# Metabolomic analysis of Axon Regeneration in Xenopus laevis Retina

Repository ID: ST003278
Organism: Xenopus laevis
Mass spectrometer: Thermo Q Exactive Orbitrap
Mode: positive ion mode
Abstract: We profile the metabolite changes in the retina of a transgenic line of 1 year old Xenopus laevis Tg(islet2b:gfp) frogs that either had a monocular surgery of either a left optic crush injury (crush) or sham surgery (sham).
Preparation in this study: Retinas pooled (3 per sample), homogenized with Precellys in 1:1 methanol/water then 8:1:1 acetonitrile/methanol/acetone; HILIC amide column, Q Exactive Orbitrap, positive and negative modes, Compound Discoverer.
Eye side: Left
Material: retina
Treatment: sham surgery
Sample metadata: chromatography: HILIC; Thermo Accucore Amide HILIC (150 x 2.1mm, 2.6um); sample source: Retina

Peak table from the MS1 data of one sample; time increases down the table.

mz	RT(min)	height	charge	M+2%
153.128	14.76	1.4e5	-	-
430.912	14.76	1.4e5	-	-
481.261	14.76	1.4e5	-	-
388.393	14.76	1.4e5	-	-
817.469	14.76	1.4e5	-	-
408.244	14.76	1.4e5	-	-
164.143	14.76	1.4e5	-	-
520.332	14.76	1.3e5	-	-
310.912	14.76	1.3e5	-	-
199.990	14.76	1.3e5	-	-
271.151	14.76	1.3e5	-	-
371.239	14.76	1.3e5	-	-
172.133	14.76	1.3e5	-	-
259.151	14.76	1.3e5	-	-
341.265	14.76	1.3e5	-	-
90.977	14.76	1.3e5	-	-
123.092	14.76	1.2e5	-	-
796.539	14.76	1.2e5	-	-
278.066	14.76	1.2e5	-	-
312.362	14.76	1.2e5	-	-
301.074	14.76	1.2e5	-	-
113.105	14.76	1.2e5	-	-
428.336	14.76	1.2e5	-	-
109.076	14.76	1.1e5	-	-
382.192	14.76	1.1e5	-	-
299.182	14.76	1.1e5	-	-
188.128	14.76	1.1e5	-	-
384.346	14.76	1.1e5	-	-
162.127	14.76	1.1e5	-	-
182.128	14.76	1.1e5	-	-
460.275	14.76	1.1e5	-	-
129.102	14.76	1.1e5	-	-
441.175	14.76	1.0e5	-	-
143.118	14.76	1.0e5	-	-
121.974	14.76	9.8e4	-	-
185.159	14.76	9.8e4	-	-
291.215	14.76	9.8e4	-	-
380.176	14.76	9.7e4	-	-
315.177	14.76	9.3e4	-	-
242.284	14.76	9.2e4	-	-
